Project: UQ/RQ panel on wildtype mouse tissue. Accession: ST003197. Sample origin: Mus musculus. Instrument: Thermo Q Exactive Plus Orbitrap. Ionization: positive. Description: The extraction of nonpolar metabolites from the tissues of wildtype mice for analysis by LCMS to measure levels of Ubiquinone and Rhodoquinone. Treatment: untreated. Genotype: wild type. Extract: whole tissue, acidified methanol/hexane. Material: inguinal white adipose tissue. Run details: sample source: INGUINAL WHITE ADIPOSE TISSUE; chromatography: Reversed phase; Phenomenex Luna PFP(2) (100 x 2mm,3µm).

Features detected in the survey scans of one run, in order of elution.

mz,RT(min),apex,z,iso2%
877.7,9.44,1.4e4,-,-
744.6,9.44,1.2e4,-,-
738.5,9.44,9.3e3,-,-
643.5,9.44,9.8e3,-,-
857.7,9.45,2.3e4,-,-
773.6,9.45,2.0e4,-,-
646.8,9.45,1.2e4,-,-
772.6,9.45,1.1e4,-,-
697.6,9.45,1.1e4,-,-
638.6,9.45,1.7e4,-,-
657.5,9.45,1.5e4,-,-
820.6,9.45,1.2e4,-,-
970.7,9.45,1.1e4,-,-
877.7,9.45,1.1e4,-,-
771.6,9.45,1.0e4,-,-
714.7,9.45,1.0e4,-,-
794.6,9.45,9.5e3,-,-
656.5,9.45,9.2e3,-,-
668.6,9.45,2.7e4,-,-
626.6,9.45,9.2e3,-,-
628.5,9.45,2.2e4,-,-
696.7,9.45,2.0e4,-,-
797.6,9.45,1.0e4,1,-
610.6,9.46,2.2e4,-,-
829.6,9.46,1.2e4,-,-
614.8,9.46,9.3e3,-,-
638.6,9.46,1.4e4,-,-
730.6,9.46,1.3e4,-,-
771.6,9.46,1.2e4,-,-
659.5,9.46,1.2e4,-,-
874.8,9.47,1.2e4,-,-
646.7,9.47,9.8e3,-,-
857.7,9.47,2.2e4,-,-
943.7,9.47,2.2e4,-,-
757.6,9.47,1.6e4,-,-
797.6,9.47,1.5e4,-,-
888.7,9.47,1.2e4,-,-
829.6,9.47,1.1e4,-,-
668.6,9.48,2.5e4,-,-
657.5,9.48,2.2e4,-,-
769.6,9.48,1.1e4,-,-
818.6,9.48,9.5e3,-,-
766.5,9.48,1.9e4,-,-
629.5,9.48,1.5e4,-,-
659.5,9.48,1.3e4,-,-
900.7,9.48,1.2e4,-,-
873.7,9.48,9.1e3,-,-
610.6,9.48,2.6e4,-,-
601.5,9.48,1.4e4,1,-
844.7,9.48,9.2e3,-,-
627.5,9.48,9.2e3,-,-
643.5,9.48,9.1e3,-,-
774.6,9.48,1.6e4,-,-
877.7,9.48,1.4e4,-,-
661.5,9.48,1.2e4,-,-
903.7,9.49,1.6e4,-,-
757.6,9.49,1.5e4,-,-
659.5,9.49,1.3e4,-,-
730.6,9.49,1.3e4,-,-
646.7,9.49,1.1e4,-,-
604.5,9.49,2.8e4,-,-
611.5,9.49,1.2e4,-,-
853.7,9.49,1.2e4,-,-
874.8,9.49,1.2e4,-,-
611.4,9.49,1.0e4,-,-
968.7,9.49,8.9e3,-,-
696.7,9.49,1.8e4,1,-
796.6,9.49,1.1e4,-,-
687.5,9.49,1.1e4,-,-
656.5,9.49,9.5e3,-,-
700.6,9.49,9.0e3,-,-
628.5,9.49,2.0e4,-,-
807.6,9.50,9.5e3,-,-
857.7,9.50,2.9e4,-,-
773.6,9.50,2.1e4,-,-
638.6,9.50,1.9e4,1,-
657.5,9.50,1.8e4,-,-
693.5,9.50,1.6e4,-,-
745.5,9.50,1.2e4,-,-
668.6,9.50,2.6e4,-,-
610.6,9.50,2.3e4,-,-
829.6,9.50,1.3e4,-,-
665.5,9.51,3.1e4,-,-
877.7,9.51,1.2e4,-,-
888.7,9.51,1.6e4,-,-
601.5,9.51,1.2e4,-,-
638.6,9.51,1.5e4,-,-
899.7,9.52,2.5e4,-,-
610.6,9.52,2.1e4,1,-
730.6,9.52,1.2e4,-,-
603.4,9.52,1.1e4,-,-
829.6,9.53,1.1e4,-,-
781.6,9.53,1.0e4,-,-
817.6,9.53,9.2e3,-,-
621.4,9.53,2.8e4,-,-
668.6,9.53,2.6e4,-,-
658.5,9.53,1.9e4,-,-
719.5,9.53,1.2e4,-,-
606.4,9.53,8.8e3,-,-
644.5,9.53,2.4e4,-,-
610.6,9.53,2.2e4,-,-
657.5,9.53,1.6e4,-,-
633.5,9.53,1.4e4,-,-
774.6,9.53,1.3e4,-,-
874.8,9.53,9.9e3,-,-
684.4,9.53,9.5e3,-,-
790.6,9.53,9.2e3,-,-
765.5,9.53,9.0e3,-,-
659.5,9.53,1.4e4,-,-
604.6,9.54,2.0e4,-,-
771.6,9.54,1.1e4,-,-
852.7,9.54,1.0e4,-,-
646.8,9.54,1.3e4,-,-
605.4,9.54,2.2e4,-,-
642.5,9.54,1.7e4,-,-
962.7,9.54,1.1e4,-,-
873.7,9.54,9.2e3,-,-
841.7,9.54,2.6e4,-,-
843.7,9.54,1.6e4,-,-
657.5,9.54,1.5e4,-,-
900.8,9.54,1.3e4,-,-
829.6,9.54,1.3e4,-,-
730.7,9.54,9.4e3,-,-
817.6,9.54,9.3e3,-,-
903.7,9.55,1.4e4,-,-
628.5,9.55,2.2e4,1,-
696.6,9.55,2.0e4,-,-
638.6,9.55,1.5e4,-,-
629.5,9.56,1.8e4,-,-
646.8,9.56,1.1e4,-,-
656.5,9.56,1.1e4,-,-
877.7,9.56,1.3e4,-,-
904.7,9.56,1.2e4,-,-
874.8,9.56,1.1e4,-,-
610.7,9.56,2.0e4,-,-
638.6,9.57,1.7e4,1,-
843.7,9.57,1.7e4,-,-
829.6,9.57,1.3e4,-,-
817.5,9.57,1.1e4,-,-
692.5,9.57,9.4e3,-,-
697.6,9.57,9.0e3,-,-
668.6,9.57,2.5e4,-,-
773.6,9.57,2.0e4,1,-
856.7,9.57,1.7e4,-,-
640.6,9.57,1.7e4,-,-
815.6,9.57,1.5e4,-,-
601.5,9.57,1.5e4,1,-
657.5,9.57,1.4e4,-,-
653.5,9.57,1.1e4,-,-
717.5,9.57,9.2e3,-,-
632.7,9.57,1.3e4,-,-
628.5,9.57,2.1e4,-,-
610.6,9.58,2.7e4,1,-
823.6,9.58,1.4e4,-,-
646.8,9.58,1.3e4,-,-
611.5,9.58,1.2e4,-,-
956.7,9.58,1.0e4,-,-
817.6,9.58,1.0e4,-,-
931.7,9.58,4.9e4,-,-
641.4,9.58,3.9e4,-,-
841.7,9.58,2.8e4,-,-
857.7,9.58,2.7e4,-,-
943.7,9.58,2.3e4,-,-
859.7,9.58,1.9e4,-,-
731.5,9.58,1.9e4,-,-
757.6,9.58,1.6e4,-,-
902.7,9.58,1.6e4,-,-
888.7,9.58,1.4e4,-,-
771.6,9.58,1.3e4,-,-
638.6,9.58,1.2e4,1,-
970.7,9.58,1.2e4,-,-
656.5,9.58,1.1e4,-,-
852.7,9.58,1.0e4,-,-
633.6,9.58,9.6e3,-,-
714.7,9.58,9.4e3,-,-
630.8,9.58,1.5e4,1,-
815.6,9.58,1.4e4,-,-
899.8,9.58,3.0e4,1,-
657.5,9.58,1.9e4,-,-
659.5,9.58,1.9e4,-,-
874.8,9.58,1.3e4,1,-
698.8,9.58,9.6e3,-,-
977.7,9.58,9.3e3,-,-
604.6,9.59,2.2e4,-,-
797.6,9.59,1.6e4,-,-
662.7,9.59,1.0e4,-,-
943.7,9.59,1.9e4,-,-
659.5,9.59,1.5e4,-,-
904.7,9.59,1.4e4,-,-
629.6,9.59,9.5e3,-,-
729.5,9.60,8.8e3,-,-
638.6,9.60,1.5e4,1,-
611.7,9.60,9.6e3,-,-
696.7,9.60,1.8e4,-,-
817.5,9.60,1.1e4,-,-
620.4,9.61,4.8e4,-,-
613.6,9.61,3.0e4,-,-
604.6,9.61,2.8e4,-,-
686.4,9.61,2.5e4,-,-
827.6,9.61,1.7e4,-,-
